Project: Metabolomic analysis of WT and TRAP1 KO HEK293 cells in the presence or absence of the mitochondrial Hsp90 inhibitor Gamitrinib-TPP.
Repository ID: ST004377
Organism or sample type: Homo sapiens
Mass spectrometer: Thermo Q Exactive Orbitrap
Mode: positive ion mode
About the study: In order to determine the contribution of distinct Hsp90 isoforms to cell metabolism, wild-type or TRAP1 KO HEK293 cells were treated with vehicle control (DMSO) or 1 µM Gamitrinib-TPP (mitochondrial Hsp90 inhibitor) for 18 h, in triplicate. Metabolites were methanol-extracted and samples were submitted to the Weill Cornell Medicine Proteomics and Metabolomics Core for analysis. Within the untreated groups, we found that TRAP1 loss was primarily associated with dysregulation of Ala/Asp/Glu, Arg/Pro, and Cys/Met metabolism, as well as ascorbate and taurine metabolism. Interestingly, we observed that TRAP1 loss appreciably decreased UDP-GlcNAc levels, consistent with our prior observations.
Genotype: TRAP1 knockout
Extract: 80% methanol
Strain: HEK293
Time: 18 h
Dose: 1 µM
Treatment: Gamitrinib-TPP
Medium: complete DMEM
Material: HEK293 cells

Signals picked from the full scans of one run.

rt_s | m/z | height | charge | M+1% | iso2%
493 | 374.995 | 1.6e4 | - | - | -
495 | 166.072 | 9.6e4 | - | - | -
495 | 277.014 | 7.4e4 | - | - | -
495 | 359.017 | 3.0e4 | - | - | -
495 | 304.899 | 2.3e4 | - | - | -
496 | 235.004 | 1.8e4 | - | - | -
496 | 404.913 | 1.6e4 | - | - | -
497 | 208.025 | 2.1e4 | - | - | -
497 | 317.007 | 1.6e4 | - | - | -
499 | 148.097 | 1.2e5 | - | - | -
499 | 322.910 | 9.6e4 | - | - | -
499 | 218.034 | 3.1e4 | - | - | -
499 | 165.925 | 2.4e4 | - | - | -
499 | 205.944 | 1.6e4 | - | - | -
499 | 319.055 | 1.6e4 | - | - | -
499 | 228.098 | 1.5e4 | - | - | -
500 | 148.993 | 1.1e5 | - | - | -
500 | 229.962 | 3.1e4 | - | - | -
500 | 207.081 | 2.4e4 | - | - | -
500 | 278.956 | 2.0e4 | - | - | -
500 | 163.933 | 2.0e4 | - | - | -
500 | 173.078 | 1.9e4 | - | - | -
500 | 209.052 | 1.7e4 | - | - | -
500 | 316.080 | 1.7e4 | - | - | -
500 | 521.887 | 1.5e4 | - | - | -
501 | 247.004 | 1.4e5 | 1 | 13 | 14
501 | 262.982 | 1.4e5 | 1 | 10 | -
501 | 189.970 | 6.7e4 | - | - | -
501 | 329.006 | 5.0e4 | - | - | -
501 | 225.029 | 4.7e4 | - | - | -
501 | 147.959 | 4.4e4 | - | - | -
501 | 304.008 | 3.4e4 | - | - | -
501 | 265.956 | 3.0e4 | - | - | -
501 | 321.914 | 3.0e4 | - | - | -
501 | 160.133 | 2.6e4 | - | - | -
501 | 266.006 | 2.6e4 | - | - | -
501 | 224.979 | 2.6e4 | - | - | -
501 | 302.974 | 2.5e4 | - | - | -
501 | 220.971 | 2.5e4 | - | - | -
501 | 164.930 | 2.2e4 | - | - | -
501 | 250.949 | 1.8e4 | - | - | -
501 | 444.894 | 1.7e4 | - | - | -
501 | 286.996 | 1.7e4 | - | - | -
501 | 146.926 | 1.7e4 | - | - | -
501 | 203.139 | 1.7e4 | - | - | -
501 | 296.918 | 1.6e4 | - | - | -
501 | 347.959 | 1.6e4 | - | - | -
501 | 186.912 | 1.6e4 | - | - | -
503 | 144.927 | 2.0e5 | - | - | -
503 | 206.027 | 1.4e5 | 1 | 15 | -
503 | 192.944 | 4.6e4 | - | - | -
503 | 344.985 | 3.8e4 | - | - | -
503 | 213.931 | 3.2e4 | - | - | -
503 | 286.943 | 2.3e4 | - | - | -
503 | 232.937 | 1.6e4 | - | - | -
503 | 253.924 | 1.6e4 | - | - | -
504 | 234.918 | 3.7e4 | - | - | -
504 | 226.988 | 3.3e4 | - | - | -
504 | 407.888 | 2.3e4 | - | - | -
505 | 210.957 | 3.3e4 | - | - | -
505 | 240.109 | 2.3e4 | - | - | -
507 | 224.128 | 1.1e5 | - | - | -
507 | 212.149 | 1.4e4 | - | - | -
508 | 123.941 | 4.0e4 | - | - | -
508 | 278.029 | 1.7e4 | - | - | -
508 | 323.014 | 1.6e4 | - | - | -
508 | 386.064 | 1.5e4 | - | - | -
508 | 282.037 | 1.4e4 | - | - | -
509 | 107.967 | 1.9e5 | - | - | -
509 | 244.053 | 8.0e4 | - | - | -
509 | 247.028 | 6.6e4 | - | - | -
509 | 202.043 | 5.5e4 | - | - | -
509 | 320.039 | 4.9e4 | - | - | -
509 | 218.017 | 1.5e4 | - | - | -
509 | 284.046 | 1.5e4 | - | - | -
510 | 187.108 | 1.2e5 | - | - | -
510 | 188.054 | 1.1e5 | - | - | -
510 | 263.085 | 1.0e5 | 1 | 17 | -
510 | 279.063 | 1.0e5 | - | - | -
510 | 118.081 | 8.0e4 | - | - | -
510 | 118.075 | 6.2e4 | - | - | -
510 | 178.024 | 3.5e4 | - | - | -
510 | 217.118 | 3.2e4 | - | - | -
510 | 336.120 | 2.6e4 | - | - | -
510 | 301.111 | 2.5e4 | - | - | -
510 | 361.120 | 2.3e4 | - | - | -
510 | 377.097 | 2.1e4 | - | - | -
510 | 318.024 | 1.7e4 | - | - | -
510 | 268.014 | 1.5e4 | - | - | -
512 | 118.090 | 1.4e5 | 1 | 16 | 69
512 | 118.083 | 1.2e5 | - | - | -
512 | 241.103 | 9.7e4 | - | - | -
512 | 245.012 | 5.8e4 | - | - | -
512 | 257.081 | 5.6e4 | - | - | -
512 | 299.095 | 5.4e4 | - | - | -
512 | 262.091 | 5.4e4 | - | - | -
512 | 200.027 | 4.4e4 | - | - | -
512 | 198.087 | 4.0e4 | - | - | -
512 | 337.122 | 2.8e4 | - | - | -
512 | 155.081 | 2.6e4 | - | - | -
512 | 375.081 | 2.6e4 | - | - | -
512 | 334.105 | 2.5e4 | - | - | -
512 | 314.139 | 2.3e4 | - | - | -
512 | 244.079 | 2.2e4 | - | - | -
512 | 394.180 | 2.1e4 | - | - | -
512 | 217.993 | 1.9e4 | - | - | -
512 | 147.076 | 1.7e4 | - | - | -
513 | 118.092 | 6.3e4 | - | - | -
513 | 312.122 | 4.6e4 | - | - | -
513 | 242.037 | 4.0e4 | - | - | -
513 | 261.069 | 3.8e4 | - | - | -
513 | 353.099 | 2.8e4 | - | - | -
513 | 372.198 | 2.6e4 | - | - | -
513 | 331.117 | 2.1e4 | - | - | -
513 | 153.066 | 2.0e4 | - | - | -
513 | 315.140 | 1.8e4 | - | - | -
514 | 194.118 | 1.8e5 | - | - | -
514 | 258.991 | 1.4e5 | - | - | -
514 | 219.097 | 1.2e5 | 1 | 11 | -
514 | 239.087 | 8.8e4 | - | - | -
514 | 313.074 | 4.6e4 | - | - | -
514 | 297.080 | 4.0e4 | - | - | -
514 | 422.120 | 3.7e4 | - | - | -
514 | 96.081 | 3.5e4 | - | - | -
514 | 306.081 | 3.4e4 | - | - | -
514 | 214.038 | 3.1e4 | - | - | -
514 | 274.965 | 2.9e4 | - | - | -
514 | 428.125 | 2.8e4 | - | - | -
514 | 426.109 | 2.7e4 | - | - | -
514 | 180.044 | 2.5e4 | - | - | -
514 | 444.102 | 2.2e4 | - | - | -
514 | 386.159 | 2.1e4 | - | - | -
514 | 154.123 | 1.9e4 | - | - | -
514 | 370.182 | 1.8e4 | - | - | -
514 | 408.141 | 1.7e4 | - | - | -
515 | 241.079 | 1.3e5 | - | - | -
515 | 426.122 | 4.1e4 | - | - | -
515 | 277.047 | 3.7e4 | - | - | -
515 | 396.036 | 3.3e4 | - | - | -
515 | 348.084 | 2.9e4 | - | - | -
515 | 332.106 | 2.8e4 | - | - | -
515 | 329.119 | 2.6e4 | - | - | -
515 | 263.061 | 2.6e4 | - | - | -
515 | 448.104 | 2.1e4 | - | - | -
515 | 442.105 | 2.1e4 | - | - | -
515 | 116.096 | 2.0e4 | - | - | -
515 | 561.040 | 1.8e4 | - | - | -
515 | 284.099 | 1.8e4 | - | - | -
515 | 322.054 | 1.6e4 | - | - | -
515 | 386.177 | 1.6e4 | - | - | -
515 | 183.025 | 1.5e4 | - | - | -
517 | 311.059 | 1.9e5 | 1 | 12 | -
517 | 182.032 | 1.3e5 | - | - | -
517 | 255.065 | 1.2e5 | - | - | -
517 | 159.113 | 1.1e5 | - | - | -
517 | 327.158 | 8.3e4 | - | - | -
517 | 326.102 | 7.5e4 | - | - | -
517 | 200.049 | 6.0e4 | - | - | -
517 | 410.015 | 5.7e4 | - | - | -
517 | 400.139 | 4.5e4 | - | - | -
517 | 374.054 | 3.5e4 | - | - | -
517 | 186.087 | 3.3e4 | - | - | -
517 | 135.102 | 2.7e4 | - | - | -
517 | 257.053 | 1.9e4 | - | - | -
517 | 425.990 | 1.9e4 | - | - | -
517 | 108.057 | 1.5e4 | - | - | -
518 | 157.097 | 1.6e5 | - | - | -
518 | 404.127 | 7.7e4 | 1 | 28 | -
518 | 420.105 | 5.4e4 | - | - | -
518 | 201.061 | 4.6e4 | - | - | -
518 | 384.161 | 4.5e4 | - | - | -
518 | 327.104 | 3.6e4 | - | - | -
518 | 607.090 | 3.4e4 | - | - | -
518 | 346.068 | 3.0e4 | - | - | -
518 | 414.118 | 2.9e4 | - | - | -
518 | 613.107 | 2.6e4 | - | - | -
518 | 253.116 | 2.6e4 | - | - | -
518 | 219.019 | 2.5e4 | - | - | -
518 | 327.033 | 2.4e4 | - | - | -
518 | 198.711 | 2.1e4 | - | - | -
518 | 365.063 | 2.0e4 | - | - | -
518 | 310.107 | 2.0e4 | - | - | -
518 | 109.076 | 2.0e4 | - | - | -
518 | 118.094 | 2.0e4 | - | - | -
518 | 132.056 | 1.7e4 | - | - | -
518 | 205.118 | 1.7e4 | - | - | -
518 | 310.124 | 1.5e4 | - | - | -
519 | 156.102 | 2.0e5 | - | - | -
519 | 138.053 | 1.7e5 | - | - | -
519 | 289.077 | 1.4e5 | - | - | -
519 | 324.086 | 1.3e5 | 1 | 16 | -
519 | 404.140 | 1.0e5 | 1 | 23 | 55
519 | 382.145 | 6.4e4 | - | - | -
519 | 434.084 | 6.3e4 | - | - | -
519 | 338.014 | 4.5e4 | - | - | -
519 | 385.101 | 4.0e4 | - | - | -
519 | 420.122 | 3.8e4 | - | - | -
519 | 571.129 | 2.9e4 | - | - | -
519 | 555.152 | 2.1e4 | - | - | -
519 | 152.032 | 2.0e4 | - | - | -
519 | 334.161 | 1.8e4 | - | - | -
519 | 122.547 | 1.7e4 | - | - | -
519 | 133.063 | 1.7e4 | - | - | -
519 | 102.066 | 1.7e4 | - | - | -
519 | 742.141 | 1.7e4 | - | - | -
519 | 495.960 | 1.7e4 | - | - | -
519 | 436.100 | 1.5e4 | - | - | -
520 | 440.101 | 1.6e5 | 1 | 17 | -
520 | 231.134 | 1.1e5 | - | - | -
520 | 250.051 | 9.4e4 | - | - | -
520 | 398.123 | 8.3e4 | - | - | -
520 | 154.026 | 6.8e4 | - | - | -
520 | 569.131 | 6.7e4 | - | - | -
520 | 549.148 | 5.6e4 | - | - | -
520 | 591.126 | 4.4e4 | - | - | -
520 | 175.119 | 3.6e4 | - | - | -
520 | 319.030 | 3.3e4 | - | - | -
520 | 267.095 | 2.0e4 | - | - | -
520 | 442.086 | 2.0e4 | - | - | -
522 | 116.076 | 2.0e5 | - | - | -
522 | 476.063 | 1.9e5 | 1 | 18 | -
522 | 341.012 | 1.3e5 | 1 | 15 | -
522 | 116.080 | 7.8e4 | - | - | -
522 | 373.975 | 6.7e4 | - | - | -
522 | 585.108 | 5.2e4 | - | - | -
522 | 605.090 | 4.9e4 | 1 | 42 | -
522 | 294.093 | 4.3e4 | - | - | -
522 | 418.107 | 4.1e4 | - | - | -
522 | 412.102 | 4.1e4 | - | - | -
522 | 448.064 | 3.9e4 | - | - | -
522 | 736.133 | 3.3e4 | - | - | -
522 | 451.952 | 3.2e4 | - | - | -
522 | 171.076 | 3.1e4 | - | - | -
522 | 700.172 | 3.0e4 | - | - | -
522 | 778.111 | 2.9e4 | - | - | -
522 | 194.048 | 2.4e4 | - | - | -
522 | 440.088 | 2.3e4 | - | - | -
522 | 533.170 | 2.2e4 | - | - | -
522 | 470.045 | 2.1e4 | - | - | -
522 | 456.065 | 2.0e4 | - | - | -
522 | 125.082 | 1.9e4 | - | - | -
522 | 372.979 | 1.9e4 | - | - | -
522 | 122.060 | 1.8e4 | - | - | -
523 | 130.050 | 1.8e5 | - | - | -
523 | 189.988 | 1.8e5 | - | - | -
523 | 627.087 | 1.3e5 | 1 | 25 | -
523 | 192.074 | 1.1e5 | - | - | -
523 | 462.083 | 1.0e5 | - | - | -
523 | 160.097 | 9.9e4 | - | - | -
523 | 360.048 | 7.4e4 | - | - | -
523 | 454.081 | 6.9e4 | - | - | -
523 | 253.067 | 5.3e4 | - | - | -
523 | 190.107 | 5.3e4 | - | - | -
523 | 152.071 | 4.3e4 | - | - | -
523 | 396.125 | 4.0e4 | - | - | -
523 | 308.109 | 3.8e4 | - | - | -
523 | 492.037 | 3.4e4 | - | - | -
523 | 643.061 | 3.1e4 | - | - | -
523 | 310.071 | 3.1e4 | - | - | -
523 | 330.091 | 2.4e4 | - | - | -
523 | 563.126 | 2.1e4 | - | - | -
523 | 599.088 | 1.8e4 | - | - | -
523 | 216.123 | 1.6e4 | - | - | -
523 | 756.116 | 1.6e4 | - | - | -
523 | 112.087 | 1.6e4 | - | - | -
523 | 147.113 | 1.5e4 | - | - | -
524 | 203.139 | 8.9e4 | - | - | -
524 | 269.044 | 8.1e4 | - | - | -
524 | 239.106 | 5.5e4 | - | - | -
524 | 621.070 | 3.9e4 | - | - | -
524 | 772.094 | 2.4e4 | - | - | -
524 | 171.090 | 2.3e4 | - | - | -
524 | 214.056 | 2.0e4 | - | - | -
524 | 193.058 | 1.8e4 | - | - | -
524 | 319.021 | 1.6e4 | - | - | -
525 | 158.092 | 1.1e5 | - | - | -
525 | 84.056 | 1.8e4 | - | - | -
525 | 248.170 | 1.5e4 | - | - | -
527 | 338.066 | 4.2e4 | - | - | -
527 | 349.086 | 1.7e4 | - | - | -
528 | 152.071 | 4.6e4 | - | - | -
528 | 262.128 | 4.3e4 | - | - | -
528 | 344.070 | 4.2e4 | - | - | -
528 | 382.997 | 3.0e4 | - | - | -
528 | 282.119 | 3.0e4 | - | - | -
528 | 409.021 | 2.1e4 | - | - | -
528 | 387.044 | 2.0e4 | - | - | -
528 | 227.043 | 1.8e4 | - | - | -
528 | 318.023 | 1.7e4 | - | - | -
529 | 280.139 | 1.5e5 | 1 | 12 | -
529 | 312.111 | 8.6e4 | 1 | 15 | -
529 | 334.093 | 4.9e4 | - | - | -
529 | 347.020 | 2.9e4 | - | - | -
529 | 385.047 | 2.4e4 | - | - | -
529 | 86.024 | 2.3e4 | - | - | -
529 | 371.067 | 1.5e4 | - | - | -
529 | 253.954 | 1.4e4 | - | - | -
531 | 195.996 | 1.0e5 | - | - | -
531 | 231.972 | 4.8e4 | - | - | -
531 | 211.970 | 3.4e4 | - | - | -
531 | 275.049 | 3.2e4 | - | - | -
531 | 249.016 | 2.6e4 | - | - | -
531 | 294.043 | 2.4e4 | - | - | -
531 | 401.024 | 2.3e4 | - | - | -
532 | 256.017 | 1.1e5 | - | - | -
532 | 291.026 | 5.2e4 | - | - | -
532 | 279.978 | 4.4e4 | - | - | -
532 | 316.025 | 3.9e4 | - | - | -
532 | 332.003 | 3.2e4 | - | - | -
532 | 271.991 | 2.1e4 | - | - | -
532 | 233.969 | 1.6e4 | - | - | -
532 | 398.028 | 1.6e4 | - | - | -
532 | 183.975 | 1.5e4 | - | - | -
532 | 341.978 | 1.4e4 | - | - | -
533 | 214.006 | 7.1e4 | - | - | -
533 | 277.999 | 1.9e4 | - | - | -
533 | 354.077 | 1.6e4 | - | - | -
533 | 319.970 | 1.5e4 | - | - | -
533 | 96.922 | 1.5e4 | - | - | -
535 | 184.108 | 1.8e4 | - | - | -
535 | 356.075 | 1.5e4 | - | - | -
535 | 143.107 | 1.5e4 | - | - | -
536 | 143.082 | 8.4e4 | - | - | -
536 | 323.909 | 1.6e4 | - | - | -
537 | 304.899 | 1.8e4 | - | - | -
537 | 164.107 | 1.5e4 | - | - | -
539 | 229.155 | 7.6e4 | - | - | -
539 | 309.138 | 3.7e4 | - | - | -
539 | 196.097 | 2.2e4 | - | - | -
539 | 249.001 | 2.1e4 | - | - | -
539 | 250.949 | 1.9e4 | - | - | -
539 | 174.149 | 1.4e4 | - | - | -
540 | 211.069 | 2.1e5 | 1 | 11 | -
540 | 189.087 | 1.7e5 | 1 | 9 | -
540 | 124.024 | 6.0e4 | - | - | -
540 | 173.078 | 2.1e4 | - | - | -
540 | 172.060 | 2.0e4 | - | - | -
540 | 113.107 | 1.9e4 | - | - | -
540 | 147.959 | 1.8e4 | - | - | -
540 | 296.918 | 1.5e4 | - | - | -
541 | 206.027 | 1.5e5 | 1 | 13 | 16
541 | 262.982 | 1.3e5 | - | - | -
541 | 186.995 | 1.2e5 | - | - | -
541 | 207.081 | 3.1e4 | - | - | -
541 | 187.144 | 2.5e4 | - | - | -
541 | 250.892 | 1.8e4 | - | - | -
542 | 182.048 | 9.5e4 | - | - | -
542 | 176.139 | 5.5e4 | - | - | -
542 | 156.042 | 1.7e4 | - | - | -
542 | 190.097 | 1.5e4 | - | - | -
542 | 323.040 | 1.5e4 | - | - | -
542 | 383.023 | 1.4e4 | - | - | -
544 | 162.105 | 2.0e5 | - | - | -
544 | 285.043 | 4.1e4 | - | - | -
544 | 158.013 | 3.7e4 | - | - | -
544 | 179.994 | 3.2e4 | - | - | -
544 | 302.974 | 2.9e4 | - | - | -
544 | 164.128 | 2.8e4 | - | - | -
544 | 220.971 | 2.7e4 | - | - | -
544 | 361.042 | 2.7e4 | - | - | -
544 | 226.012 | 2.4e4 | - | - | -
544 | 364.016 | 2.2e4 | - | - | -
544 | 367.046 | 1.8e4 | - | - | -
544 | 202.969 | 1.6e4 | - | - | -
545 | 162.103 | 8.4e4 | - | - | -
545 | 162.124 | 5.5e4 | - | - | -
545 | 233.051 | 5.2e4 | - | - | -
545 | 189.123 | 3.9e4 | - | - | -
545 | 304.008 | 3.5e4 | - | - | -
545 | 162.101 | 3.1e4 | - | - | -
545 | 278.955 | 2.7e4 | - | - | -
545 | 268.010 | 2.7e4 | - | - | -
545 | 211.105 | 1.9e4 | - | - | -
545 | 268.060 | 1.9e4 | - | - | -
545 | 411.010 | 1.9e4 | - | - | -
545 | 182.026 | 1.8e4 | - | - | -
545 | 248.005 | 1.7e4 | - | - | -
545 | 159.065 | 1.5e4 | - | - | -
546 | 225.072 | 2.2e5 | 1 | 12 | -
546 | 183.061 | 1.7e5 | 1 | 12 | -
546 | 199.039 | 1.6e5 | - | - | -
546 | 329.007 | 9.1e4 | - | - | -
546 | 263.061 | 8.3e4 | - | - | -
546 | 279.039 | 6.0e4 | - | - | -
546 | 182.071 | 4.9e4 | - | - | -
546 | 274.027 | 4.5e4 | - | - | -
546 | 162.128 | 3.7e4 | - | - | -
546 | 277.002 | 3.0e4 | - | - | -
546 | 202.056 | 2.7e4 | - | - | -
546 | 223.008 | 2.6e4 | - | - | -
546 | 301.021 | 2.5e4 | - | - | -
546 | 297.989 | 2.2e4 | - | - | -
546 | 147.998 | 2.2e4 | - | - | -
546 | 304.087 | 1.7e4 | - | - | -
546 | 309.037 | 1.5e4 | - | - | -
546 | 179.064 | 1.5e4 | - | - | -
546 | 174.128 | 1.5e4 | - | - | -
546 | 168.138 | 1.4e4 | - | - | -
547 | 140.002 | 1.7e5 | - | - | -
547 | 320.065 | 6.3e4 | - | - | -
